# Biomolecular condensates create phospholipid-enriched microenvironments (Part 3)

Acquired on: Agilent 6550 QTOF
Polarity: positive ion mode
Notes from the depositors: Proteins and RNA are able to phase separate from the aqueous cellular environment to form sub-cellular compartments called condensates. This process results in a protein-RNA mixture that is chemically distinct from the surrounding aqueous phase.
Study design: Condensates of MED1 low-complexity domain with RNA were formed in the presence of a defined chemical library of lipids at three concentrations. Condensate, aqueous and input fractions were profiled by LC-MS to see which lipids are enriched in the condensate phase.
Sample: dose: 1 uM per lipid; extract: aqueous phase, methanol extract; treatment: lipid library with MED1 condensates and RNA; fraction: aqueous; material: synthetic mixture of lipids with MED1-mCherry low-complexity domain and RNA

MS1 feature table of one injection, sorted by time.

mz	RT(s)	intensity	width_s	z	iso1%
438.397	8	1.1e3	21	-	-
439.413	9	1.7e3	7	-	-
372.237	9	1.1e3	12	-	-
289.221	11	1.1e3	8	-	-
411.319	12	1.8e3	23	-	-
467.422	12	1.6e3	10	-	-
483.458	12	1.1e3	5	-	-
332.280	14	1.4e3	11	-	-
281.174	15	1.9e3	15	-	-
566.549	15	1.6e3	18	-	-
401.344	15	1.6e3	22	-	-
552.498	15	1.6e3	19	-	-
371.370	15	1.5e3	9	-	-
277.215	15	1.5e3	11	-	-
305.247	15	1.3e3	7	-	-
290.233	15	1.3e3	9	-	-
493.461	15	1.3e3	11	-	-
291.231	15	1.1e3	5	-	-
445.318	15	9.1e2	9	-	-
209.190	17	1.6e3	10	-	-
481.463	17	1.4e3	11	-	-
296.266	17	1.3e3	7	-	-
239.236	17	1.3e3	14	-	-
240.202	17	1.3e3	27	-	-
305.212	17	1.2e3	12	-	-
384.276	17	9.3e2	9	-	-
329.247	18	1.9e3	8	-	-
427.358	18	1.6e3	6	-	-
335.221	18	1.4e3	15	-	-
281.284	18	1.4e3	8	-	-
345.281	18	1.2e3	9	-	-
470.456	18	1.2e3	5	-	-
784.542	18	1.0e3	8	-	-
199.097	19	1.8e3	5	-	-
259.191	19	1.4e3	13	-	-
456.439	19	1.1e3	7	-	-
139.094	20	1.6e3	15	-	-
444.402	20	1.4e3	12	-	-
165.128	21	2.1e3	13	-	-
427.395	21	1.9e3	6	-	-
159.157	21	1.8e3	7	-	-
183.174	21	1.5e3	19	-	-
290.196	21	1.4e3	18	-	-
195.174	21	1.3e3	13	-	-
304.248	21	1.3e3	11	-	-
177.128	21	1.2e3	19	-	-
276.182	21	1.2e3	11	-	-
267.267	21	1.2e3	7	-	-
360.238	21	1.0e3	5	-	-
498.414	23	2.0e3	23	-	-
159.102	23	1.6e3	12	-	-
240.169	23	1.4e3	7	-	-
225.221	23	1.2e3	12	-	-
312.218	23	1.1e3	6	-	-
210.156	23	1.1e3	8	-	-
481.398	23	9.7e2	13	-	-
260.151	24	1.8e3	22	-	-
400.373	24	1.6e3	12	-	-
274.237	24	1.5e3	10	-	-
331.266	24	1.4e3	18	-	-
407.351	24	1.4e3	19	-	-
299.196	24	1.3e3	8	-	-
479.480	24	1.3e3	13	-	-
154.126	24	1.2e3	7	-	-
580.564	24	1.2e3	7	-	-
441.447	24	1.2e3	13	-	-
97.101	24	1.2e3	12	-	-
398.293	24	1.2e3	9	-	-
452.413	24	9.4e2	8	-	-
349.272	24	9.4e2	6	-	-
369.303	26	3.0e3	10	-	-
301.255	26	2.1e3	11	-	-
538.483	26	1.7e3	27	-	-
374.256	26	1.4e3	11	-	-
443.389	26	1.2e3	9	-	-
149.096	26	1.2e3	9	-	-
421.365	26	1.2e3	15	-	-
332.280	26	1.1e3	7	-	-
456.441	26	1.1e3	6	-	-
151.148	26	1.1e3	15	-	-
486.414	27	1.7e3	9	-	-
399.323	27	1.6e3	7	-	-
425.335	27	1.5e3	15	-	-
416.301	27	1.2e3	13	-	-
525.504	27	1.1e3	9	-	-
382.373	28	1.3e3	9	-	-
343.339	28	1.1e3	18	-	-
93.070	29	1.7e3	9	-	-
407.387	29	1.6e3	13	-	-
273.225	29	1.6e3	18	-	-
152.108	29	1.4e3	19	-	-
414.393	29	1.3e3	13	-	-
385.385	29	1.2e3	12	-	-
239.127	29	1.1e3	15	-	-
455.425	30	1.6e3	15	-	-
204.160	30	1.4e3	5	-	-
421.403	30	1.4e3	18	-	-
263.200	30	1.3e3	14	-	-
329.323	30	1.2e3	14	-	-
512.430	31	1.9e3	21	-	-
379.357	31	1.5e3	13	-	-
455.386	31	1.4e3	15	-	-
119.085	31	1.3e3	8	-	-
279.160	36	4.4e4	44	-	-
171.138	36	3.4e4	44	-	-
209.189	36	3.1e4	43	-	-
368.254	36	2.7e4	5	-	-
222.120	36	2.3e4	4	-	-
641.108	37	3.9e4	20	-	-
323.186	37	2.5e4	12	-	-
271.226	37	2.5e4	6	-	-
493.269	38	2.4e4	4	-	-
433.103	39	3.0e4	9	-	-
203.106	41	2.9e4	42	-	-
313.238	41	2.3e4	12	-	-
253.264	42	3.1e4	16	-	-
331.054	43	4.3e4	16	-	-
224.165	43	3.2e4	42	-	-
143.082	48	3.6e4	14	-	-
213.185	51	4.2e4	44	-	-
236.165	51	3.4e4	42	-	-
196.170	52	4.1e4	40	-	-
239.163	52	3.5e4	28	-	-
280.191	52	3.0e4	42	-	-
199.169	52	2.9e4	45	-	-
354.286	52	2.5e4	32	-	-
585.430	52	2.5e4	6	-	-
421.336	53	4.2e4	44	-	-
222.121	53	2.4e4	28	-	-
370.259	54	3.2e4	43	-	-
327.254	56	2.8e4	26	-	-
341.270	57	2.5e4	25	-	-
355.285	58	2.4e4	25	-	-
372.315	58	2.1e4	25	-	-
491.292	58	2.1e4	5	-	-
706.453	59	2.5e4	19	-	-
440.268	59	2.5e4	6	-	-
934.641	60	3.6e4	18	1	62
325.273	61	3.3e4	33	-	-
249.185	61	3.2e4	23	-	-
372.239	61	2.7e4	22	-	-
903.379	62	3.0e4	15	-	-
424.364	62	2.5e4	11	-	-
553.275	62	2.4e4	12	-	-
353.305	62	2.1e4	25	-	-
438.380	62	2.0e4	11	-	-
496.422	63	2.0e4	9	-	-
416.215	64	2.9e4	25	-	-
328.287	64	2.0e4	21	-	-
253.180	64	2.0e4	20	-	-
468.391	65	3.0e4	10	-	-
281.210	65	1.8e4	9	-	-
197.117	65	1.7e4	15	-	-
419.088	65	1.5e4	6	-	-
213.149	66	3.7e4	43	-	-
285.242	66	3.7e4	42	-	-
299.222	66	3.1e4	42	-	-
315.257	66	2.8e4	19	-	-
243.159	66	2.8e4	25	-	-
229.144	66	2.5e4	26	-	-
309.171	66	2.5e4	18	-	-
482.406	66	2.3e4	10	-	-
163.075	66	2.2e4	16	-	-
369.336	66	2.1e4	10	-	-
300.255	66	2.0e4	25	-	-
342.302	66	2.0e4	22	-	-
343.287	66	2.0e4	10	-	-
316.251	66	1.9e4	14	-	-
215.128	66	1.8e4	8	-	-
281.247	66	1.8e4	13	-	-
341.197	66	1.8e4	10	-	-
327.078	66	1.6e4	8	-	-
569.435	66	1.4e4	5	-	-
227.164	67	4.2e4	43	-	-
297.279	67	4.1e4	42	-	-
285.207	67	3.4e4	42	-	-
323.185	67	2.9e4	27	-	-
339.289	67	2.5e4	25	-	-
199.134	67	2.4e4	26	-	-
355.320	67	2.4e4	24	-	-
230.175	67	2.3e4	25	-	-
330.266	67	2.3e4	24	-	-
322.295	67	1.9e4	16	-	-
256.263	67	1.9e4	11	-	-
363.362	67	1.9e4	8	-	-
225.184	67	1.7e4	9	-	-
540.448	67	1.7e4	6	-	-
357.302	67	1.7e4	8	-	-
309.205	67	1.7e4	8	-	-
318.227	67	1.5e4	7	-	-
169.086	67	1.5e4	5	-	-
228.232	67	1.4e4	6	-	-
255.125	67	1.3e4	4	-	-
311.257	68	4.4e4	42	-	-
207.065	68	4.3e4	26	-	-
239.157	68	3.6e4	18	-	-
313.237	68	3.4e4	27	-	-
257.176	68	3.4e4	42	-	-
236.129	68	2.9e4	22	-	-
314.271	68	2.4e4	24	-	-
286.239	68	2.1e4	22	-	-
267.160	68	2.1e4	23	-	-
267.124	68	2.1e4	9	-	-
329.271	68	2.0e4	11	-	-
265.181	68	1.9e4	10	-	-
244.191	68	1.9e4	11	-	-
328.213	68	1.9e4	9	-	-
526.432	68	1.9e4	7	-	-
273.176	68	1.8e4	7	-	-
197.154	68	1.8e4	13	-	-
279.231	68	1.8e4	9	-	-
258.208	68	1.7e4	11	-	-
232.155	68	1.7e4	10	-	-
383.352	68	1.7e4	9	-	-
165.090	68	1.6e4	5	-	-
278.211	68	1.6e4	7	-	-
219.102	68	1.5e4	6	-	-
202.144	68	1.5e4	5	-	-
179.107	68	1.5e4	7	-	-
298.278	68	1.5e4	7	-	-
338.234	68	1.4e4	4	-	-
261.168	68	1.4e4	5	-	-
283.226	69	4.5e4	42	-	-
276.195	69	4.4e4	22	-	-
254.175	69	4.4e4	41	-	-
313.273	69	4.1e4	42	-	-
271.191	69	3.7e4	42	-	-
283.263	69	3.7e4	43	-	-
299.258	69	3.4e4	43	-	-
195.138	69	3.3e4	43	-	-
149.060	69	3.3e4	42	-	-
317.056	69	3.2e4	23	-	-
327.289	69	3.1e4	25	-	-
267.196	69	3.0e4	26	-	-
271.227	69	2.9e4	27	-	-
246.171	69	2.7e4	26	-	-
223.169	69	2.6e4	26	-	-
341.305	69	2.6e4	26	-	-
181.123	69	2.5e4	25	-	-
512.417	69	2.4e4	8	-	-
251.200	69	2.3e4	20	-	-
167.107	69	2.3e4	15	-	-
349.346	69	2.3e4	21	-	-
284.295	69	2.2e4	15	-	-
243.195	69	2.2e4	24	-	-
211.133	69	2.2e4	25	-	-
267.229	69	2.1e4	21	-	-
183.102	69	2.1e4	11	-	-
259.157	69	2.0e4	20	-	-
287.227	69	1.9e4	16	-	-
253.216	69	1.9e4	16	-	-
239.200	69	1.9e4	10	-	-
629.153	69	1.8e4	6	-	-
273.208	69	1.8e4	10	-	-
317.082	69	1.8e4	10	-	-
95.085	69	1.8e4	17	-	-
275.164	69	1.7e4	11	-	-
216.159	69	1.7e4	8	-	-
123.080	69	1.7e4	7	-	-
370.334	69	1.7e4	8	-	-
109.101	69	1.7e4	8	-	-
261.242	69	1.7e4	11	-	-
301.206	69	1.6e4	13	-	-
181.050	69	1.6e4	7	-	-
220.144	69	1.6e4	7	-	-
199.097	69	1.6e4	8	-	-
313.145	69	1.5e4	7	-	-
288.219	69	1.5e4	8	-	-
295.262	69	1.5e4	4	-	-
303.270	69	1.5e4	4	-	-
172.097	69	1.5e4	4	-	-
274.201	69	1.4e4	9	-	-
308.300	69	1.4e4	4	-	-
229.179	69	1.4e4	5	-	-
137.096	69	1.4e4	5	-	-
279.269	69	1.4e4	5	-	-
301.240	70	2.3e4	26	-	-
111.044	70	2.0e4	19	-	-
302.234	70	1.7e4	8	-	-
254.141	70	1.6e4	8	-	-
185.117	70	1.6e4	6	-	-
250.182	70	1.6e4	5	-	-
518.339	71	4.5e4	8	-	-
431.235	71	4.0e4	7	-	-
623.328	71	3.9e4	10	-	-
570.456	71	1.9e4	4	-	-
368.255	73	3.4e4	27	-	-
331.054	74	3.8e4	21	-	-
381.986	74	3.8e4	6	-	-
342.227	74	3.0e4	43	-	-
129.066	74	2.1e4	13	-	-
305.271	74	1.9e4	14	-	-
219.174	76	1.6e4	8	-	-
711.345	77	1.5e4	7	-	-
438.380	78	7.0e3	5	-	-
1337.078	79	1.7e4	5	2	93
31.497	79	1.5e4	4	-	-
683.315	79	1.1e4	6	-	-
907.350	79	7.1e3	4	-	-
902.897	80	2.6e4	6	-	-
623.386	80	1.9e4	5	1	46
1342.925	80	1.5e4	4	1	98
695.444	80	1.5e4	5	-	-
1220.545	80	1.3e4	4	2	156
627.251	80	1.1e4	4	-	-
763.555	80	9.7e3	4	-	-
607.391	80	9.2e3	4	-	-
305.272	80	6.5e3	5	-	-
943.422	81	3.2e4	8	1	59
647.459	81	1.9e4	6	1	55
611.184	81	1.3e4	4	-	-
586.439	81	1.1e4	5	-	-
547.459	81	1.1e4	4	-	-
695.359	81	1.1e4	4	-	-
863.608	81	9.4e3	4	-	-
675.466	81	5.7e3	4	-	-
641.446	82	4.4e4	4	1	46
311.203	82	4.1e4	5	-	-
311.185	82	4.0e4	5	-	-
741.498	82	3.1e4	5	-	-
487.333	82	3.1e4	5	-	-
489.225	82	2.4e4	4	-	-
537.192	82	2.4e4	4	-	-
841.550	82	1.7e4	4	-	-
281.247	82	1.6e4	4	-	-
457.287	82	1.4e4	4	-	-
221.152	82	7.4e3	5	-	-
123.080	82	6.8e3	4	-	-
225.184	82	6.5e3	4	-	-
541.392	83	2.0e4	4	-	-
409.282	84	4.4e4	13	-	-
520.275	84	4.2e4	4	-	-
504.281	84	3.7e4	4	-	-
430.244	85	3.5e4	8	-	-
767.506	85	3.3e4	4	-	-
703.708	86	2.4e4	4	-	-
163.149	87	3.7e4	10	-	-
242.177	87	3.4e4	18	-	-
668.351	87	3.1e4	7	-	-
181.159	87	3.0e4	8	-	-
713.594	87	3.0e4	6	-	-
407.302	87	2.6e4	10	-	-
408.309	88	3.2e4	15	-	-
224.166	88	2.7e4	23	-	-
647.645	89	3.9e4	8	-	-
673.661	89	3.1e4	10	-	-
312.326	89	2.9e4	11	-	-
198.151	89	2.5e4	8	-	-
284.296	90	2.1e4	9	-	-
416.218	90	1.8e4	13	-	-
381.219	91	4.2e4	7	-	-
333.301	91	3.6e4	6	-	-
281.103	91	3.2e4	9	-	-
319.299	91	2.4e4	9	-	-
190.124	91	1.7e4	8	-	-
409.164	92	4.4e4	10	-	-
218.119	92	3.9e4	9	-	-
369.173	92	3.7e4	8	-	-
450.267	92	3.0e4	7	-	-
324.290	92	2.9e4	11	-	-
274.166	92	2.4e4	11	-	-
326.306	92	2.1e4	7	-	-
582.348	92	2.1e4	5	-	-
348.291	92	1.6e4	10	-	-
354.229	93	3.3e4	5	-	-
422.384	93	2.8e4	6	-	-
249.186	93	2.7e4	4	-	-
267.209	93	2.6e4	6	-	-
225.195	93	2.1e4	5	-	-
414.322	93	2.1e4	7	-	-
466.265	93	2.0e4	7	-	-
298.275	93	1.8e4	8	-	-
354.984	93	1.4e4	4	-	-
504.322	93	1.2e4	10	-	-
927.426	93	1.2e4	7	-	-
449.250	93	1.2e4	6	-	-
372.348	94	4.0e4	6	-	-
508.458	94	3.8e4	5	-	-
296.260	94	3.7e4	6	-	-
474.307	94	2.7e4	7	-	-
278.250	94	2.5e4	8	-	-
329.198	94	2.3e4	8	-	-
366.302	94	2.2e4	12	-	-
283.119	94	1.9e4	8	-	-
341.196	94	1.9e4	12	-	-
408.369	94	1.8e4	5	-	-
191.180	94	1.7e4	7	-	-
871.379	94	1.6e4	10	-	-
595.422	94	1.5e4	7	-	-
602.265	94	1.5e4	4	-	-
121.052	94	1.5e4	7	-	-
638.102	94	1.1e4	6	-	-
654.336	94	1.1e4	8	-	-
903.398	94	9.4e3	8	-	-
363.311	95	2.5e4	5	-	-
480.427	95	2.2e4	4	-	-
280.263	95	2.1e4	6	-	-
268.227	95	1.5e4	9	-	-
444.335	96	3.1e4	4	-	-
122.097	96	2.2e4	12	-	-
